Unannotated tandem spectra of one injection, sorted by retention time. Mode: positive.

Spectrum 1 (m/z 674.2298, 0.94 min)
{"peaks": [[616.1791, 100], [614.1828, 55], [674.2299, 23], [557.1633, 6], [555.1693, 2]]}

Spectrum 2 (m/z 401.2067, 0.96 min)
{"peaks": [[365.1364, 100], [59.0636, 23]]}

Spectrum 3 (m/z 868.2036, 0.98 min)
{"peaks": [[868.2158, 100], [468.3107, 89], [614.1641, 71], [808.1925, 53], [674.1879, 21], [184.0738, 17], [450.3006, 7], [632.1784, 3], [274.2663, 3], [570.1747, 3], [559.1440, 2], [616.1799, 2]]}

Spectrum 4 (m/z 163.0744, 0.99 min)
{"peaks": [[163.0758, 100], [105.0339, 88], [53.0421, 75], [51.0253, 21], [77.0382, 19], [55.0204, 4]]}

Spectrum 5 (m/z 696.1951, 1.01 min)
{"peaks": [[272.2590, 100], [522.8926, 98], [654.1768, 82], [696.1899, 54], [320.9206, 27], [318.9229, 22], [636.1580, 20], [208.9531, 18], [519.1356, 14], [466.2924, 12], [210.9509, 10], [592.1723, 10], [636.2063, 7], [610.2016, 6], [202.9780, 5], [523.2624, 5], [419.3193, 4], [412.9357, 4], [401.3052, 4], [523.1033, 4], [523.3328, 4], [204.9777, 3], [383.2954, 3], [624.1686, 3], [195.0368, 3], [523.1556, 3], [519.1522, 3], [618.1931, 2], [496.1548, 2], [466.2746, 2], [523.2266, 2]]}

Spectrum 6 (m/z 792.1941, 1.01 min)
{"peaks": [[792.1989, 100], [654.1738, 25], [598.1711, 16], [696.1880, 10], [522.8968, 8], [674.1895, 6], [272.2616, 6], [616.1768, 5], [519.1497, 4], [592.1748, 2], [614.1709, 2], [610.1877, 2], [732.2051, 2], [320.9214, 2], [318.9243, 2], [706.0851, 1], [466.2837, 1], [624.1688, 1], [696.2432, 1], [696.3452, 1], [696.5777, 1], [678.1578, 1], [636.1646, 1], [672.1418, 1], [696.1022, 1], [614.1459, 1], [610.1648, 1], [732.2759, 1], [652.0991, 1], [570.1739, 1], [208.9531, 1], [678.8644, 1], [632.1737, 1], [624.1446, 1], [658.2256, 1], [210.9467, 1]]}

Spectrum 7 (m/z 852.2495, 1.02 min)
{"peaks": [[616.1799, 100], [810.2106, 19], [852.2562, 15], [557.1652, 6]]}

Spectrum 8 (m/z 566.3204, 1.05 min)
{"peaks": [[542.3229, 100], [566.3243, 64], [184.0735, 34], [518.3267, 32], [372.0598, 11], [524.3148, 8], [371.0558, 8], [195.0352, 4], [524.8883, 4], [500.3127, 3], [548.3250, 3], [483.2393, 2]]}

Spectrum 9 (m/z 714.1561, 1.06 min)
{"peaks": [[672.1378, 100], [714.1472, 99], [566.3253, 43], [654.1279, 34], [542.3259, 26], [518.3281, 11], [372.0583, 9], [184.0739, 8], [566.2817, 7], [610.1474, 6], [371.0563, 4], [548.3187, 3], [195.0378, 3], [616.1754, 3]]}

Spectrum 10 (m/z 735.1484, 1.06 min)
{"peaks": [[617.1815, 100], [672.1367, 74], [714.1477, 41], [675.2339, 26], [616.1801, 18], [566.3244, 9], [735.1538, 5], [610.1473, 4], [542.3265, 4], [657.1762, 4], [654.1419, 2]]}

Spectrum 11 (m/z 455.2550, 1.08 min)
{"peaks": [[419.1850, 100], [59.0636, 97], [455.2557, 91], [263.1284, 15], [427.2387, 6]]}

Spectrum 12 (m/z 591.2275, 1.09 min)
{"peaks": [[568.3409, 100], [184.0740, 78], [532.2521, 32], [195.0363, 25], [550.3309, 8], [408.2582, 7], [146.9823, 7], [531.2438, 6], [386.2777, 4], [591.2346, 3], [407.2554, 2]]}

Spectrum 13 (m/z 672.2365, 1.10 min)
{"peaks": [[616.1793, 100], [557.1651, 52], [614.1808, 14], [498.1506, 8], [672.2365, 3]]}

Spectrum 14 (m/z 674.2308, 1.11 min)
{"peaks": [[616.1783, 100], [614.1824, 27], [674.2304, 22], [557.1639, 7]]}

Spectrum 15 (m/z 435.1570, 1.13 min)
{"peaks": [[398.3280, 100], [398.2055, 24], [435.1572, 18], [264.1314, 4], [339.2560, 3], [263.1297, 2], [208.1062, 2]]}

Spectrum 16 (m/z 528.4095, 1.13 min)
{"peaks": [[398.3281, 100], [528.4149, 79], [435.1582, 68], [511.3859, 24], [398.2040, 22], [387.2848, 15], [371.2349, 10], [195.0355, 6], [445.0240, 4], [470.3196, 4], [339.2548, 3], [89.0618, 3], [386.2776, 3], [526.7330, 3], [327.1953, 3], [374.9561, 2], [264.1333, 2], [207.0988, 2], [435.2887, 2], [427.0118, 2], [177.1132, 2], [314.9933, 2], [386.2890, 2], [457.2410, 2]]}

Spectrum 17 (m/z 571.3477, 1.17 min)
{"peaks": [[571.3490, 100], [184.0740, 75], [550.3435, 46], [520.3442, 23], [186.0784, 17], [185.0766, 15], [491.2766, 8], [553.3356, 5], [187.0819, 4], [367.2863, 4], [361.2772, 3], [502.3348, 3], [548.6135, 3]]}

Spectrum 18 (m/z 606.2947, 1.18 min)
{"peaks": [[590.3246, 100], [531.2498, 57], [606.2948, 30], [407.2588, 9], [571.3496, 8], [547.2211, 6], [385.2733, 5], [146.9834, 2], [367.1945, 2]]}

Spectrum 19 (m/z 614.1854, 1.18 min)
{"peaks": [[614.1836, 100], [590.3224, 52], [606.2937, 29], [531.2489, 24], [555.1688, 11], [547.2250, 7], [571.3445, 3], [407.2589, 3], [385.2765, 3], [612.2503, 2], [550.2579, 2], [496.1548, 2], [367.1974, 2], [606.4414, 2], [548.3591, 1], [571.3760, 1]]}

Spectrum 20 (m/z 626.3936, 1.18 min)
{"peaks": [[568.3405, 100], [614.1839, 58], [184.0740, 21], [590.3239, 14], [555.1718, 9], [626.3958, 8], [606.2941, 8], [531.2523, 7], [550.3313, 4]]}

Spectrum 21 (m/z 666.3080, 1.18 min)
{"peaks": [[568.3409, 100], [666.3101, 50], [614.1833, 29], [184.0739, 22], [606.2898, 18], [626.3307, 8], [590.3246, 6], [550.3283, 5], [555.1719, 5], [626.3950, 5], [550.2603, 4], [367.1923, 4], [531.2479, 4], [547.2192, 3]]}

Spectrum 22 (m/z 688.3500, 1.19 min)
{"peaks": [[568.3427, 100], [666.3107, 88], [494.3259, 82], [606.2891, 35], [614.1854, 27], [367.1962, 19], [184.0739, 14], [688.3519, 10], [626.3372, 9], [550.2593, 9], [503.1899, 7], [585.1958, 7], [555.1729, 6], [626.4150, 5], [590.3325, 4], [626.3885, 4], [531.2468, 3], [547.2189, 3], [520.3365, 3], [666.1820, 2], [476.3202, 2], [550.3188, 2], [423.2219, 2]]}

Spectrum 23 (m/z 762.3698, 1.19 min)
{"peaks": [[568.3406, 100], [494.3252, 21], [184.0739, 18], [762.3701, 17], [666.3102, 11], [606.2935, 5], [550.3303, 4], [614.1835, 3], [688.3547, 3]]}

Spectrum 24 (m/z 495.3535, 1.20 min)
{"peaks": [[184.0740, 100], [477.3175, 23], [185.0765, 17], [476.3163, 16], [104.1085, 11], [311.2589, 3], [312.2623, 3], [105.1114, 3], [493.7688, 3]]}

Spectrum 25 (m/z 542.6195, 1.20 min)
{"peaks": [[495.3304, 100], [483.2491, 70], [146.9820, 21], [184.0739, 20], [337.2748, 19], [494.3241, 12], [477.3181, 10], [359.2560, 5], [185.0778, 4], [312.2637, 2], [540.6134, 2]]}

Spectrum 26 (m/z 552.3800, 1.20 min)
{"peaks": [[542.3244, 100], [483.2494, 46], [494.3258, 36], [495.3295, 18], [337.2753, 16], [184.0742, 8], [146.9827, 4], [359.2573, 3]]}

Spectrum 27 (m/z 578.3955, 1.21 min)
{"peaks": [[520.3415, 100], [566.3237, 66], [184.0739, 42], [507.2497, 41], [578.3925, 9], [383.2579, 7], [361.2747, 4], [502.3318, 3], [146.9826, 3]]}

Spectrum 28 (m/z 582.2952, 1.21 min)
{"peaks": [[520.3410, 100], [582.2958, 100], [184.0737, 39], [566.3250, 32], [523.2220, 19], [507.2490, 18], [578.3967, 7], [502.3278, 4], [162.9557, 4], [526.2643, 3], [361.2739, 2], [383.2560, 2]]}

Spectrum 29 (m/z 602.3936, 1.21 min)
{"peaks": [[544.3416, 100], [184.0738, 32], [582.2980, 13], [602.3958, 8], [520.3420, 7], [523.2239, 4], [526.3293, 3], [566.3244, 2]]}

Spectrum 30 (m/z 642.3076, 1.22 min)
{"peaks": [[544.3412, 100], [642.3105, 93], [184.0739, 31], [582.2904, 25], [343.1945, 12], [602.3943, 7], [526.2620, 7], [526.3325, 5], [479.1889, 4], [523.2196, 4], [104.1082, 2]]}

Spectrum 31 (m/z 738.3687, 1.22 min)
{"peaks": [[544.3418, 100], [184.0739, 19], [738.3704, 16], [642.3114, 15], [582.2851, 6], [526.3321, 3], [343.1958, 2]]}

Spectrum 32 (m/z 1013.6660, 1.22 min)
{"peaks": [[544.3412, 100], [1013.6638, 81], [184.0739, 26], [738.3724, 12], [526.3329, 5], [642.3093, 5], [494.3247, 5], [520.3391, 5]]}

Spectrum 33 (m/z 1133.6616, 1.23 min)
{"peaks": [[1133.6620, 100], [1039.6783, 84], [520.3426, 12], [1037.6592, 10], [590.3233, 7], [566.3240, 6], [184.0746, 3]]}

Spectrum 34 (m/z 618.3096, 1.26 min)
{"peaks": [[184.0738, 100], [568.3416, 92], [618.3102, 61], [550.3308, 27], [558.2910, 7], [559.1727, 6], [502.2662, 4], [319.1962, 3], [509.2556, 2], [104.1075, 2]]}

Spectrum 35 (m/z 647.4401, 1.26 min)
{"peaks": [[647.4415, 100], [618.1833, 74], [618.3097, 51], [568.3428, 28], [104.1074, 14], [559.1725, 13], [558.2926, 10], [550.3292, 8], [184.0729, 5], [502.2623, 5], [319.1936, 4], [499.2188, 3], [473.1967, 3], [337.2047, 2], [443.1964, 2]]}

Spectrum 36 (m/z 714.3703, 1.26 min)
{"peaks": [[520.3416, 100], [647.4426, 39], [184.0735, 18], [714.3716, 15], [618.1842, 14], [618.3105, 9], [568.3422, 6], [502.3295, 4], [559.1740, 2], [558.2869, 2]]}

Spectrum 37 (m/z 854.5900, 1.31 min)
{"peaks": [[766.5339, 100], [854.5866, 38], [727.4649, 18], [722.5076, 13], [749.5063, 13], [291.2323, 5], [678.4835, 4], [705.4814, 3], [837.5624, 2]]}

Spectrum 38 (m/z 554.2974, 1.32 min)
{"peaks": [[184.0740, 100], [520.3408, 16], [502.3281, 15], [337.2758, 6], [166.0623, 5], [443.2579, 3], [124.9998, 2], [258.1118, 2]]}

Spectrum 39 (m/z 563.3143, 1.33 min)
{"peaks": [[184.0738, 100], [520.3421, 41], [502.3307, 38], [526.3301, 22], [479.1861, 19], [104.1074, 16], [343.1930, 15], [337.2739, 14], [544.3460, 7], [240.0991, 7], [507.2440, 6], [542.3217, 6], [413.2709, 6], [563.3118, 5], [443.2585, 5], [483.2444, 5], [503.1847, 4], [523.2129, 4], [526.2673, 4], [542.3409, 3], [554.3123, 3], [503.2028, 3], [463.1954, 3], [367.1972, 3], [262.0838, 3], [521.2069, 3], [162.9464, 2], [554.3558, 2], [526.2888, 2]]}

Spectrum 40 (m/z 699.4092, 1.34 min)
{"peaks": [[634.4549, 100], [699.4096, 85], [617.4292, 26], [291.2329, 7], [657.1735, 7], [247.2048, 4], [639.1617, 4], [563.3124, 2], [491.2887, 2]]}

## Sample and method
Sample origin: Mus musculus
Treatment: western diet (maternal)
Method: QTOF positive mode
Material: plasma
Time: 10.5 months of age
Study: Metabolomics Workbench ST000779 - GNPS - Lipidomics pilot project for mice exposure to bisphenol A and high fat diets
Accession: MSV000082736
